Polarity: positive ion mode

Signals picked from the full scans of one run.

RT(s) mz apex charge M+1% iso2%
891 284.287 6.4e1 - - -
891 145.955 3.3e1 - - -
891 506.185 3.1e1 - - -
891 382.242 3.0e1 - - -
891 255.227 2.6e1 - - -
891 223.983 2.4e1 - - -
892 391.278 3.9e1 - - -
892 140.995 2.9e1 - - -
892 245.878 5.2e1 - - -
892 383.257 3.1e1 - - -
892 229.137 2.9e1 - - -
893 778.529 4.8e1 - - -
893 315.188 2.6e1 - - -
893 616.409 7.1e1 - - -
893 487.218 6.9e1 - - -
893 571.485 2.5e1 - - -
894 507.175 5.0e1 - - -
894 738.492 3.3e1 - - -
894 494.317 2.3e1 - - -
894 631.391 4.3e1 - - -
894 381.231 3.4e1 - - -
894 649.399 2.7e1 - - -
894 223.987 2.6e1 - - -
895 354.328 5.2e1 - - -
895 101.966 2.5e1 - - -
895 480.301 2.4e1 - - -
896 432.250 4.3e1 - - -
896 605.105 4.2e1 - - -
896 111.518 3.4e1 - - -
896 112.515 3.1e1 - - -
896 683.467 3.0e1 - - -
896 488.219 2.3e1 - - -
896 472.248 6.2e1 - - -
896 184.984 5.3e1 - - -
896 608.256 5.1e1 - - -
897 615.406 6.7e1 - - -
897 336.321 3.6e1 - - -
897 633.423 3.4e1 - - -
898 385.343 6.0e1 - - -
898 140.976 3.1e1 - - -
899 626.265 5.4e1 - - -
899 627.271 5.0e1 - - -
900 690.277 4.3e1 - - -
900 763.193 2.9e1 - - -
900 612.480 2.4e1 - - -
900 1069.506 2.3e1 - - -
900 701.243 6.8e1 - - -
900 626.078 4.3e1 - - -
900 600.423 4.2e1 1 48 -
900 583.425 3.8e1 - - -
900 667.242 3.7e1 - - -
900 779.524 3.2e1 - - -
900 722.273 3.2e1 - - -
900 692.271 2.9e1 - - -
901 694.276 9.2e1 - - -
901 709.242 5.0e1 - - -
901 710.253 4.8e1 - - -
901 633.407 3.2e1 - - -
901 762.207 3.1e1 - - -
901 381.242 2.5e1 - - -
901 789.182 2.4e1 - - -
901 108.514 2.3e1 - - -
901 699.256 6.6e1 1 57 -
901 661.230 6.1e1 - - -
901 708.259 6.0e1 - - -
901 1280.482 3.8e1 1 72 -
901 762.190 3.6e1 - - -
901 628.277 2.9e1 - - -
901 1091.491 2.9e1 1 91 -
901 897.524 2.8e1 - - -
901 339.273 2.5e1 - - -
902 651.241 1.0e2 - - -
902 694.283 7.6e1 1 47 -
902 1257.522 7.3e1 1 79 -
902 721.256 5.4e1 - - -
902 242.949 2.4e1 - - -
902 737.467 2.2e1 - - -
902 657.267 5.2e1 - - -
902 705.266 4.9e1 - - -
902 735.250 3.6e1 - - -
902 733.561 2.8e1 - - -
903 624.770 1.0e2 - - -
903 652.252 1.0e2 - - -
903 619.258 7.1e1 - - -
903 701.252 6.5e1 - - -
903 657.259 5.1e1 - - -
903 432.250 4.3e1 - - -
903 145.954 3.2e1 - - -
903 719.253 7.2e1 1 51 -
903 385.340 6.7e1 - - -
903 699.247 6.2e1 - - -
903 283.276 5.3e1 - - -
903 191.993 4.5e1 - - -
903 640.262 3.8e1 - - -
903 433.274 3.7e1 - - -
903 709.256 3.6e1 - - -
903 1256.513 2.5e1 - - -
903 627.479 2.4e1 - - -
904 672.273 9.5e1 - - -
904 681.202 5.5e1 - - -
904 675.235 5.4e1 - - -
904 692.257 4.4e1 - - -
904 504.221 3.1e1 - - -
904 714.496 2.4e1 - - -
904 786.480 2.3e1 - - -
904 284.908 2.3e1 - - -
904 269.175 2.2e1 - - -
904 138.979 8.4e1 - - -
904 182.960 8.3e1 - - -
904 100.011 8.2e1 - - -
904 528.149 3.2e1 - - -
904 631.397 3.2e1 - - -
904 760.576 3.1e1 - - -
904 100.957 2.7e1 - - -
905 619.251 5.7e1 - - -
905 102.128 5.1e1 - - -
905 583.437 4.7e1 - - -
905 506.191 3.9e1 - - -
905 702.233 3.4e1 - - -
905 668.246 3.2e1 - - -
905 835.466 3.1e1 1 54 -
905 584.433 3.0e1 - - -
905 738.263 2.5e1 - - -
905 623.725 9.1e1 - - -
905 191.995 4.5e1 - - -
906 239.233 7.6e1 1 28 -
906 467.233 6.6e1 1 38 -
906 801.475 3.7e1 - - -
906 332.284 3.4e1 - - -
906 359.235 3.3e1 - - -
906 480.303 2.5e1 - - -
906 741.438 2.4e1 - - -
906 117.960 5.3e1 - - -
906 583.427 4.3e1 - - -
906 439.314 4.1e1 - - -
907 426.210 2.8e1 - - -
907 716.536 4.6e1 - - -
907 270.277 4.1e1 - - -
907 617.406 3.9e1 - - -
907 618.422 3.1e1 - - -
907 381.236 2.8e1 - - -
907 927.258 2.3e1 - - -
907 570.488 2.2e1 - - -
908 101.008 5.2e1 - - -
908 480.313 3.6e1 - - -
908 677.487 3.4e1 - - -
908 732.559 4.7e1 - - -
908 678.467 2.4e1 - - -
908 897.531 2.4e1 - - -
908 975.554 2.3e1 - - -
909 144.982 4.9e1 - - -
909 528.154 4.2e1 - - -
909 284.907 2.9e1 - - -
909 679.468 2.2e1 - - -
909 263.242 5.3e1 - - -
909 705.427 3.7e1 - - -
909 672.529 3.3e1 - - -
909 223.984 3.0e1 - - -
909 488.220 2.6e1 - - -
910 184.985 6.1e1 - - -
910 590.479 4.6e1 - - -
910 715.196 4.1e1 - - -
910 639.281 3.5e1 - - -
910 633.425 6.3e1 - - -
910 282.216 3.8e1 - - -
910 494.321 3.7e1 - - -
910 641.285 3.3e1 - - -
910 628.491 2.9e1 - - -
910 146.981 2.6e1 - - -
910 699.396 2.4e1 - - -
911 790.484 4.1e1 - - -
911 585.212 2.5e1 - - -
911 619.416 2.4e1 - - -
911 282.274 7.0e1 - - -
911 716.526 4.3e1 - - -
911 601.409 3.1e1 - - -
911 188.962 2.5e1 - - -
911 607.110 2.3e1 - - -
912 615.405 6.1e1 - - -
912 616.409 5.4e1 - - -
912 229.139 4.7e1 - - -
912 133.976 2.5e1 - - -
912 145.955 3.5e1 - - -
912 756.550 3.3e1 - - -
912 381.241 3.0e1 - - -
912 736.500 2.3e1 - - -
913 668.280 6.4e1 - - -
913 488.228 3.7e1 - - -
913 631.392 3.7e1 - - -
913 186.979 2.6e1 - - -
913 599.414 5.6e1 - - -
913 139.988 3.6e1 - - -
913 897.515 2.6e1 - - -
914 590.471 6.7e1 - - -
914 649.405 4.0e1 - - -
914 507.174 3.4e1 - - -
914 617.418 6.2e1 - - -
914 432.256 5.9e1 - - -
914 571.472 5.6e1 1 44 -
914 605.106 4.5e1 - - -
914 601.431 3.5e1 - - -
914 265.248 2.8e1 - - -
914 654.255 2.4e1 - - -
914 673.286 2.3e1 - - -
915 633.424 5.7e1 1 59 -
915 600.413 4.8e1 - - -
915 608.277 2.5e1 - - -
915 625.269 6.6e1 - - -
915 783.462 6.4e1 1 47 -
915 641.270 4.8e1 1 56 -
915 581.402 3.8e1 - - -
915 660.423 3.0e1 - - -
915 100.957 2.5e1 - - -
915 656.266 2.4e1 - - -
916 591.246 7.9e1 - - -
916 101.506 6.1e1 - - -
916 357.292 6.1e1 - - -
916 540.445 4.2e1 - - -
916 739.438 3.8e1 - - -
916 779.540 3.2e1 - - -
916 615.243 2.9e1 - - -
916 927.240 2.7e1 - - -
916 897.527 2.5e1 - - -
916 284.904 2.4e1 - - -
916 790.491 6.2e1 - - -
916 778.516 5.2e1 - - -
916 229.136 4.8e1 - - -
916 616.400 4.3e1 - - -
916 188.957 3.5e1 - - -
916 113.014 3.2e1 - - -
916 640.242 2.4e1 - - -
916 675.494 2.4e1 - - -
917 828.534 7.1e1 1 64 -
917 505.177 7.0e1 1 34 52
917 607.261 5.1e1 - - -
917 229.139 5.0e1 - - -
917 600.422 4.7e1 - - -
917 545.401 4.7e1 - - -
917 626.263 3.8e1 - - -
917 605.115 3.1e1 - - -
917 719.426 3.0e1 1 57 -
917 585.451 2.9e1 - - -
917 503.368 2.7e1 - - -
917 802.486 2.7e1 - - -
917 705.409 6.5e1 - - -
917 738.501 3.3e1 - - -
917 609.263 2.4e1 - - -
918 177.052 6.2e1 - - -
918 700.438 5.2e1 - - -
918 791.477 3.1e1 - - -
918 501.374 4.4e1 - - -
918 657.262 4.2e1 - - -
918 665.377 4.2e1 - - -
918 796.556 3.8e1 - - -
918 496.415 3.3e1 - - -
918 723.444 3.1e1 - - -
918 608.271 2.9e1 - - -
918 734.473 2.9e1 - - -
918 694.428 2.8e1 - - -
918 615.260 2.7e1 - - -
918 754.529 2.5e1 - - -
919 450.267 4.7e1 - - -
919 111.519 4.1e1 - - -
919 445.313 2.3e1 - - -
919 101.008 5.0e1 - - -
919 102.076 3.4e1 - - -
919 706.419 3.2e1 - - -
919 146.979 2.7e1 - - -
919 796.577 2.6e1 - - -
919 809.469 2.5e1 - - -
919 190.956 2.5e1 - - -
919 223.986 2.4e1 - - -
920 184.983 5.0e1 - - -
920 263.239 3.4e1 - - -
920 357.281 2.9e1 - - -
921 583.427 7.3e1 - - -
921 801.459 5.0e1 - - -
921 413.321 3.0e1 - - -
921 684.209 2.9e1 - - -
921 718.380 3.0e1 - - -
921 927.254 2.7e1 - - -
921 480.300 2.5e1 - - -
922 494.317 3.8e1 - - -
922 738.482 3.3e1 - - -
922 631.397 2.9e1 - - -
922 140.976 4.5e1 - - -
922 701.426 3.3e1 - - -
922 809.455 2.5e1 - - -
923 413.315 4.5e1 - - -
923 715.192 4.2e1 - - -
923 369.295 3.7e1 - - -
923 756.536 3.7e1 - - -
923 632.383 2.7e1 - - -
923 182.188 2.3e1 - - -
923 740.516 2.6e1 - - -
924 723.432 3.6e1 - - -
924 501.365 3.2e1 - - -
924 716.503 3.0e1 - - -
924 736.488 2.6e1 - - -
924 583.434 8.3e1 - - -
924 801.448 4.8e1 - - -
924 788.497 4.7e1 - - -
924 391.278 4.6e1 - - -
924 403.140 3.2e1 - - -
924 263.234 2.8e1 - - -
925 505.182 6.4e1 - - -
925 815.486 5.6e1 - - -
925 507.187 3.5e1 - - -
925 488.219 2.7e1 - - -
925 243.883 7.8e1 - - -
925 262.251 5.6e1 - - -
925 783.467 3.8e1 - - -
925 759.432 3.4e1 - - -
926 791.493 2.8e1 - - -
926 432.248 3.8e1 - - -
926 445.303 2.6e1 - - -
926 779.505 2.4e1 - - -
927 228.194 3.7e1 - - -
927 117.963 3.1e1 - - -
927 403.148 3.1e1 - - -
927 756.550 3.7e1 - - -
927 145.954 3.5e1 - - -
927 737.459 2.5e1 - - -
927 702.426 2.2e1 - - -
928 607.288 2.7e1 - - -
928 791.505 2.6e1 - - -
928 240.262 2.5e1 - - -
929 590.480 5.5e1 - - -
929 778.523 4.5e1 - - -
929 171.145 2.4e1 - - -
929 760.476 2.7e1 - - -
930 732.555 2.9e1 - - -
930 683.466 2.9e1 - - -
930 338.278 6.3e1 - - -
930 741.430 4.4e1 - - -
930 716.516 3.3e1 - - -
930 927.235 2.9e1 - - -
930 139.988 2.6e1 - - -
930 593.268 2.3e1 - - -
931 487.219 8.0e1 - - -
931 262.248 4.5e1 - - -
931 284.910 2.4e1 - - -
932 190.960 3.4e1 - - -
932 245.877 3.4e1 - - -
932 769.553 8.1e1 - - -
932 399.246 4.7e1 - - -
932 489.334 3.2e1 - - -
933 665.395 6.0e1 - - -
933 316.199 5.0e1 - - -
933 775.501 4.5e1 - - -
933 631.385 3.8e1 - - -
933 117.960 3.3e1 - - -
933 497.292 2.9e1 - - -
933 761.467 2.4e1 - - -
933 407.252 2.2e1 - - -
933 620.262 6.3e1 - - -
933 338.273 5.7e1 - - -
933 391.280 5.3e1 - - -
933 262.252 4.5e1 - - -
933 291.188 3.8e1 - - -
933 315.191 3.6e1 - - -
933 520.364 2.3e1 - - -
934 472.241 4.9e1 - - -
934 575.384 4.7e1 - - -
934 343.220 4.2e1 - - -
934 701.408 3.8e1 - - -
934 188.960 3.8e1 - - -
934 333.200 3.2e1 - - -
934 289.174 2.3e1 - - -
934 385.242 2.3e1 - - -
934 435.284 7.5e1 - - -
934 451.282 7.1e1 - - -
934 382.239 4.2e1 - - -
934 401.281 3.4e1 - - -
934 667.415 2.9e1 - - -
934 496.289 2.5e1 - - -
935 601.418 7.5e1 - - -
935 649.405 7.1e1 - - -
935 519.373 5.2e1 - - -
935 381.242 5.1e1 - - -
935 622.272 4.6e1 - - -
935 318.205 3.0e1 - - -
935 673.403 2.6e1 - - -
935 632.405 4.7e1 - - -
935 146.981 3.2e1 - - -
935 491.373 2.9e1 - - -
935 142.099 2.3e1 - - -
935 270.275 2.3e1 - - -
935 647.388 2.3e1 - - -
936 631.394 5.5e1 - - -
936 723.453 4.7e1 - - -
936 354.330 3.0e1 - - -
936 732.545 2.3e1 - - -
936 733.453 5.9e1 - - -
936 145.956 2.3e1 - - -
937 769.545 7.5e1 - - -
937 963.601 5.2e1 - - -
937 338.339 3.6e1 - - -
937 758.567 3.4e1 - - -
937 964.585 2.9e1 - - -
